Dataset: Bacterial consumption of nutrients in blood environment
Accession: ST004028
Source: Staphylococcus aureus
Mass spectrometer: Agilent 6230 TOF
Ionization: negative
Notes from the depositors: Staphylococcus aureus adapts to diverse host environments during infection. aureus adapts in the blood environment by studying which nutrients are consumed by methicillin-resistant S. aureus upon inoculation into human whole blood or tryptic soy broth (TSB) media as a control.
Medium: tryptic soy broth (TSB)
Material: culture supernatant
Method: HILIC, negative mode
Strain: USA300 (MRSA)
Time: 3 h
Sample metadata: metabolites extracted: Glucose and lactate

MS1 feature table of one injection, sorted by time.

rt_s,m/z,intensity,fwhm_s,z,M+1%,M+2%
157,735.225,9.3e3,24,-,-,-
157,470.092,8.9e3,8,-,-,-
157,316.113,8.8e3,10,-,-,-
157,734.216,8.3e3,23,-,-,-
157,570.177,8.1e3,16,-,-,-
157,690.796,8.0e3,8,-,-,-
157,479.118,8.0e3,9,-,-,-
157,576.179,8.0e3,9,-,-,-
157,459.125,6.8e3,17,-,-,-
157,784.293,6.2e3,4,-,-,-
158,242.076,4.1e4,12,-,-,-
158,434.863,2.7e4,35,-,-,-
158,553.119,1.9e4,16,-,-,-
158,540.224,1.6e4,11,1,38,-
158,372.082,1.4e4,11,-,-,-
158,504.055,1.3e4,23,-,-,-
158,584.179,1.1e4,6,-,-,-
158,712.185,8.3e3,11,-,-,-
158,580.195,8.2e3,12,-,-,-
158,188.002,8.1e3,7,-,-,-
158,381.103,7.1e3,8,-,-,-
158,1071.419,6.9e3,16,1,66,-
158,690.381,6.6e3,11,-,-,-
158,196.028,6.5e3,6,-,-,-
158,495.105,6.4e3,7,-,-,-
158,243.074,6.3e3,7,-,-,-
158,581.829,6.1e3,14,-,-,-
159,406.075,4.3e4,29,-,-,-
159,380.085,3.3e4,10,-,-,-
159,463.132,2.5e4,11,1,23,-
159,478.062,2.0e4,10,-,-,-
159,505.245,2.0e4,11,1,29,-
159,491.226,1.9e4,11,1,35,-
159,455.108,1.9e4,19,-,-,-
159,266.968,1.7e4,19,-,-,-
159,540.168,1.6e4,21,-,-,-
159,512.826,1.2e4,6,-,-,-
159,394.957,1.2e4,10,-,-,-
159,594.213,1.1e4,11,-,-,-
159,362.027,1.1e4,40,-,-,-
159,475.030,1.1e4,23,-,-,-
159,701.049,1.0e4,18,-,-,-
159,326.989,1.0e4,15,-,-,-
159,582.181,8.6e3,16,-,-,-
159,820.307,8.3e3,10,1,52,58
159,541.154,8.2e3,12,-,-,-
159,486.045,7.8e3,15,-,-,-
159,793.405,7.7e3,12,-,-,-
159,496.931,7.7e3,17,-,-,-
159,558.149,7.4e3,17,-,-,-
159,606.175,7.2e3,17,-,-,-
159,610.144,7.1e3,16,-,-,-
159,443.115,6.9e3,9,-,-,-
159,487.136,6.7e3,9,-,-,-
159,282.963,6.4e3,17,-,-,-
160,587.264,4.1e4,13,1,33,-
160,550.024,3.6e4,12,1,16,-
160,388.064,2.8e4,18,1,19,-
160,564.200,2.5e4,10,1,28,-
160,568.200,2.3e4,14,-,-,-
160,1017.971,2.3e4,14,1,26,-
160,370.064,2.2e4,15,-,-,-
160,364.943,1.5e4,27,-,-,-
160,498.055,1.4e4,14,-,-,-
160,581.094,1.4e4,15,-,-,-
160,351.070,1.3e4,14,-,-,-
160,199.001,1.3e4,23,-,-,-
160,516.228,1.3e4,8,1,29,-
160,278.981,1.2e4,14,-,-,-
160,941.313,1.1e4,15,1,47,-
160,514.110,1.0e4,23,-,-,-
160,529.130,9.8e3,18,-,-,-
160,519.258,9.7e3,10,-,-,-
160,509.150,8.5e3,25,-,-,-
160,662.185,8.4e3,9,-,-,-
160,772.757,8.1e3,26,-,-,-
160,722.326,8.1e3,15,-,-,-
160,347.032,8.0e3,12,-,-,-
160,689.285,7.9e3,12,-,-,-
160,624.220,7.7e3,14,-,-,-
160,538.177,6.7e3,13,-,-,-
160,414.876,6.6e3,5,-,-,-
160,792.314,6.4e3,11,-,-,-
160,751.197,6.3e3,15,-,-,-
160,178.882,6.3e3,13,-,-,-
160,808.355,6.2e3,8,-,-,-
161,409.144,3.6e4,12,-,-,-
161,484.116,3.2e4,22,-,-,-
161,296.981,3.1e4,13,-,-,-
161,424.116,2.6e4,22,-,-,-
161,395.059,2.5e4,25,-,-,-
161,477.147,2.5e4,18,-,-,-
161,437.173,1.9e4,9,-,-,-
161,337.053,1.5e4,15,-,-,-
161,887.919,1.4e4,16,-,-,-
161,325.183,1.4e4,21,-,-,-
161,311.167,1.3e4,46,-,-,-
161,522.094,1.2e4,13,-,-,-
161,504.155,1.1e4,15,-,-,-
161,171.010,9.9e3,43,-,-,-
161,396.083,8.3e3,9,-,-,-
161,367.102,7.9e3,26,-,-,-
161,334.990,7.2e3,9,-,-,-
161,437.054,7.1e3,9,-,-,-
161,275.044,7.1e3,10,-,-,-
161,636.222,7.0e3,11,-,-,-
161,291.046,6.9e3,13,-,-,-
161,282.966,6.8e3,13,-,-,-
161,436.155,6.7e3,7,-,-,-
161,713.253,6.7e3,10,-,-,-
161,712.262,6.6e3,19,-,-,-
161,741.201,6.5e3,22,-,-,-
161,184.984,6.4e3,26,-,-,-
162,669.982,4.6e4,16,1,16,-
162,224.865,3.8e4,14,-,-,-
162,423.159,3.5e4,12,-,-,-
162,197.893,1.5e4,21,-,-,-
162,254.911,1.3e4,19,-,-,-
162,410.154,9.9e3,10,-,-,-
162,226.862,7.4e3,14,-,-,-
162,486.125,7.4e3,12,-,-,-
162,435.030,7.1e3,13,-,-,-
162,791.228,6.8e3,15,-,-,-
162,273.987,6.8e3,24,-,-,-
163,229.046,4.0e4,10,-,-,-
163,612.158,2.0e4,20,1,34,-
163,231.044,1.9e4,10,-,-,-
163,691.964,1.5e4,18,-,-,-
163,592.177,1.1e4,8,-,-,-
163,239.073,9.3e3,9,-,-,-
163,301.057,8.8e3,30,-,-,-
163,1007.878,8.0e3,13,-,-,-
163,272.923,7.9e3,18,-,-,-
163,212.910,7.3e3,12,-,-,-
163,339.198,7.2e3,43,-,-,-
163,486.133,7.1e3,8,-,-,-
164,1158.987,2.2e4,48,-,-,-
164,233.946,1.9e4,13,-,-,-
164,523.089,1.6e4,12,-,-,-
164,268.989,1.5e4,15,-,-,-
164,461.153,1.4e4,11,-,-,-
164,335.963,9.0e3,12,-,-,-
164,174.946,7.0e3,23,-,-,-
165,1065.925,5.2e4,69,-,-,-
165,572.005,4.5e4,15,1,17,-
165,159.964,3.3e4,29,-,-,-
165,1056.965,2.6e4,43,-,-,-
165,789.941,1.9e4,18,-,-,-
165,166.966,1.4e4,25,-,-,-
165,187.002,1.1e4,28,-,-,-
165,1053.875,9.5e3,29,-,-,-
165,294.871,8.5e3,10,-,-,-
165,225.004,7.8e3,20,-,-,-
165,811.923,6.4e3,13,-,-,-
165,421.106,6.3e3,12,-,-,-
166,114.932,3.9e4,37,-,-,-
166,142.927,3.2e4,81,-,-,-
166,911.184,1.9e4,15,1,44,-
166,625.223,1.7e4,16,1,31,-
166,130.928,1.2e4,70,-,-,-
166,567.181,1.0e4,21,-,-,-
166,593.987,1.0e4,15,-,-,-
166,409.075,9.2e3,16,-,-,-
166,588.254,9.1e3,5,-,-,-
166,909.901,8.4e3,17,-,-,-
166,401.128,6.2e3,15,-,-,-
167,115.919,4.4e4,79,-,-,-
167,133.922,2.4e4,82,-,-,-
167,124.997,1.3e4,43,-,-,-
167,456.128,8.5e3,5,-,-,-
167,1159.992,7.2e3,48,-,-,-
167,1009.160,7.2e3,13,-,-,-
168,1055.891,2.8e4,42,-,-,-
168,474.029,1.8e4,18,-,-,-
168,376.054,1.1e4,16,-,-,-
168,1031.143,1.1e4,14,-,-,-
168,514.186,1.0e4,13,-,-,-
168,240.993,8.9e3,26,-,-,-
168,526.132,7.3e3,14,-,-,-
169,370.042,4.9e4,12,-,-,-
169,535.119,2.4e4,12,-,-,-
169,813.211,2.1e4,14,1,41,-
169,437.150,1.3e4,9,-,-,-
169,407.081,8.3e3,29,-,-,-
169,499.140,8.0e3,10,-,-,-
169,1129.121,7.8e3,14,-,-,-
169,496.012,7.2e3,15,-,-,-
170,491.163,2.8e4,11,-,-,-
170,495.091,1.5e4,18,-,-,-
170,154.968,1.3e4,48,-,-,-
170,715.233,1.0e4,15,1,53,-
170,113.934,8.9e3,44,-,-,-
170,275.055,6.9e3,8,-,-,-
171,294.066,5.1e4,13,-,-,-
171,271.989,3.4e4,35,-,-,-
171,513.194,2.3e4,14,-,-,-
171,393.183,1.9e4,6,-,-,-
171,338.075,1.3e4,15,-,-,-
171,568.263,1.3e4,13,-,-,-
171,319.089,1.2e4,9,-,-,-
171,326.135,1.1e4,10,-,-,-
171,362.111,1.1e4,13,-,-,-
171,524.170,1.1e4,6,-,-,-
171,537.147,9.7e3,8,-,-,-
171,527.244,9.6e3,7,-,-,-
171,475.140,8.7e3,7,-,-,-
171,617.243,7.9e3,19,-,-,-
171,933.168,7.7e3,13,-,-,-
171,494.172,7.6e3,5,-,-,-
171,636.235,7.2e3,13,-,-,-
171,548.162,7.1e3,8,-,-,-
171,302.096,6.9e3,21,-,-,-
171,1037.991,6.6e3,50,-,-,-
171,417.138,6.2e3,8,-,-,-
172,385.135,4.1e4,18,-,-,-
172,421.180,1.8e4,11,-,-,-
172,407.163,1.4e4,10,-,-,-
172,582.282,1.1e4,18,-,-,-
172,492.175,1.0e4,7,-,-,-
172,314.054,8.8e3,37,-,-,-
172,181.023,8.4e3,45,-,-,-
172,520.164,7.7e3,16,-,-,-
172,554.242,7.6e3,8,-,-,-
172,565.197,6.9e3,15,-,-,-
172,440.086,6.6e3,12,-,-,-
172,373.068,6.2e3,20,-,-,-
172,324.083,6.2e3,15,-,-,-
172,138.858,6.2e3,27,-,-,-
173,485.123,1.9e4,27,-,-,-
173,522.107,9.7e3,6,-,-,-
173,175.981,9.4e3,46,-,-,-
173,428.122,8.2e3,5,-,-,-
173,447.146,8.1e3,7,-,-,-
173,539.141,7.0e3,16,-,-,-
174,231.930,2.4e4,99,-,-,-
174,234.031,2.1e4,76,-,-,-
174,709.242,1.9e4,15,1,40,-
174,554.822,1.8e4,33,-,-,-
174,554.180,1.7e4,29,-,-,-
174,312.060,1.4e4,10,-,-,-
175,487.168,2.5e4,9,1,37,-
175,146.922,2.1e4,82,-,-,-
175,308.094,1.9e4,30,-,-,-
175,674.780,1.1e4,32,-,-,-
175,492.183,9.6e3,5,-,-,-
175,1005.127,8.9e3,14,-,-,-
175,669.243,8.6e3,16,-,-,-
175,1067.928,6.5e3,62,-,-,-
176,246.064,2.9e4,12,-,-,-
176,765.211,2.7e4,17,1,36,-
176,493.114,1.6e4,18,-,-,-
176,885.169,1.5e4,14,1,33,-
176,295.059,1.5e4,11,-,-,-
176,456.845,1.4e4,34,-,-,-
176,1057.902,1.2e4,25,-,-,-
176,371.118,1.1e4,23,-,-,-
176,515.138,9.7e3,22,-,-,-
176,252.908,9.6e3,18,-,-,-
176,297.079,8.7e3,23,-,-,-
176,232.941,7.7e3,44,-,-,-
176,290.086,7.6e3,45,-,-,-
176,609.238,7.5e3,28,-,-,-
176,521.109,6.2e3,5,-,-,-
176,594.210,6.1e3,10,-,-,-
177,611.265,3.7e4,15,1,39,-
177,507.125,1.8e4,13,-,-,-
177,423.134,1.6e4,17,-,-,-
177,371.037,1.5e4,11,-,-,-
177,471.111,1.1e4,23,-,-,-
177,248.057,1.1e4,5,-,-,-
177,335.068,9.2e3,24,-,-,-
177,199.004,7.6e3,18,-,-,-
177,408.079,7.0e3,7,-,-,-
178,279.049,3.6e4,11,1,13,-
178,295.015,2.8e4,14,-,-,-
178,602.198,2.3e4,10,-,-,-
178,393.128,1.7e4,6,1,27,-
178,244.066,1.5e4,14,-,-,-
178,371.112,1.1e4,13,-,-,-
178,325.181,1.1e4,30,-,-,-
178,387.133,1.0e4,13,-,-,-
178,456.145,9.5e3,5,-,-,-
178,410.145,9.4e3,5,-,-,-
178,357.113,9.1e3,5,-,-,-
178,907.149,9.0e3,16,-,-,-
178,462.172,8.7e3,21,-,-,-
178,479.111,7.4e3,11,-,-,-
178,588.245,7.0e3,13,-,-,-
178,353.088,6.8e3,10,-,-,-
178,591.229,6.2e3,17,-,-,-
179,787.193,2.1e4,15,1,36,-
179,689.217,1.4e4,17,-,-,-
179,447.140,1.3e4,7,-,-,-
179,603.221,9.0e3,9,-,-,-
179,576.803,8.8e3,31,-,-,-
179,211.029,8.5e3,32,-,-,-
179,486.152,8.1e3,6,-,-,-
179,269.128,7.4e3,19,-,-,-
179,1021.601,7.2e3,20,-,-,-
179,502.166,6.6e3,8,-,-,-
179,79.957,6.4e3,31,-,-,-
180,228.983,4.7e4,613,-,-,-
180,141.923,1.4e4,106,-,-,-
180,252.906,8.7e3,27,-,-,-
181,914.305,8.1e3,11,-,-,-
181,418.003,7.8e3,11,-,-,-
181,627.218,7.3e3,16,-,-,-
182,441.102,2.5e4,24,-,-,-
182,539.993,2.3e4,17,-,-,-
182,659.952,2.1e4,17,-,-,-
182,561.975,2.0e4,19,-,-,-
182,644.284,9.6e3,14,-,-,-
182,516.144,8.9e3,11,-,-,-
182,809.174,8.0e3,15,-,-,-
182,801.894,7.4e3,16,-,-,-
182,573.243,6.7e3,6,-,-,-
182,453.132,6.4e3,14,-,-,-
183,81.978,3.9e4,44,-,-,-
183,236.045,2.5e4,14,-,-,-
183,298.044,2.5e4,11,-,-,-
183,411.099,2.0e4,20,-,-,-
183,564.204,1.6e4,14,1,45,-
183,518.199,1.4e4,17,-,-,-
183,540.154,1.2e4,24,-,-,-
183,580.199,1.1e4,16,-,-,-
183,545.119,1.1e4,11,-,-,-
183,399.146,1.0e4,9,-,-,-
183,457.106,9.1e3,11,-,-,-
183,200.065,8.5e3,13,-,-,-
183,605.210,7.1e3,14,-,-,-
183,297.148,6.3e3,41,-,-,-
184,395.119,2.4e4,37,-,-,-
184,456.152,8.6e3,5,-,-,-
184,397.094,7.0e3,19,-,-,-
184,436.146,6.1e3,16,-,-,-
184,701.209,6.1e3,12,-,-,-
185,409.138,2.1e4,17,-,-,-
185,83.975,1.4e4,43,-,-,-
185,681.934,1.2e4,20,-,-,-
185,426.133,1.2e4,8,-,-,-
185,496.239,1.1e4,13,-,-,-
185,689.088,9.8e3,16,1,47,-
185,779.912,9.3e3,17,-,-,-
185,350.039,7.2e3,7,-,-,-
185,367.099,6.7e3,6,-,-,-
185,323.089,6.3e3,16,-,-,-
186,140.931,1.6e4,47,-,-,-
186,492.212,1.2e4,8,-,-,-
186,401.999,1.2e4,21,-,-,-
186,346.073,1.1e4,20,-,-,-
186,524.109,1.1e4,20,-,-,-
186,703.916,9.7e3,18,-,-,-
186,507.231,9.5e3,5,-,-,-
186,417.113,9.4e3,18,-,-,-
186,412.028,8.7e3,32,-,-,-
186,501.132,7.1e3,10,-,-,-
186,520.188,6.9e3,10,-,-,-
186,570.151,6.4e3,6,-,-,-
187,482.222,3.2e4,16,-,-,-
187,379.165,2.0e4,19,1,27,-
187,378.917,7.5e3,148,-,-,-
187,653.317,6.2e3,8,-,-,-
188,463.999,1.7e4,21,-,-,-
188,466.220,1.5e4,13,-,-,-
188,303.086,1.3e4,36,-,-,-
188,473.157,1.3e4,9,1,40,-
188,434.143,1.1e4,16,-,-,-
188,328.184,1.0e4,32,-,-,-
188,406.085,9.6e3,4,-,-,-
188,619.194,9.3e3,10,-,-,-
188,427.085,9.2e3,16,-,-,-
188,375.166,8.0e3,5,-,-,-
188,565.221,7.4e3,14,-,-,-
188,382.115,7.2e3,11,-,-,-
188,464.131,6.4e3,9,-,-,-
188,713.273,6.2e3,13,-,-,-
189,1066.927,1.9e4,67,-,-,-
189,521.955,8.4e3,21,-,-,-
189,394.845,6.8e3,32,-,-,-
190,699.187,4.3e4,22,1,36,-
190,350.099,2.4e4,13,-,-,-
190,154.927,1.9e4,31,-,-,-
190,386.080,1.9e4,7,-,-,-
190,293.047,1.5e4,13,-,-,-
190,407.162,1.3e4,13,-,-,-
190,512.112,1.2e4,22,-,-,-
190,583.957,1.2e4,20,-,-,-
190,264.064,9.2e3,10,-,-,-
190,507.211,9.1e3,6,-,-,-
190,594.161,8.7e3,11,-,-,-
190,403.143,8.2e3,13,-,-,-
190,502.174,7.7e3,10,-,-,-
190,509.086,6.6e3,9,-,-,-
191,327.130,3.6e4,48,-,-,-
191,381.113,2.9e4,19,-,-,-
191,234.988,2.6e4,98,-,-,-
191,478.168,2.0e4,19,-,-,-
191,521.208,2.0e4,15,1,33,-
191,124.954,1.3e4,94,-,-,-
191,313.112,1.2e4,28,-,-,-
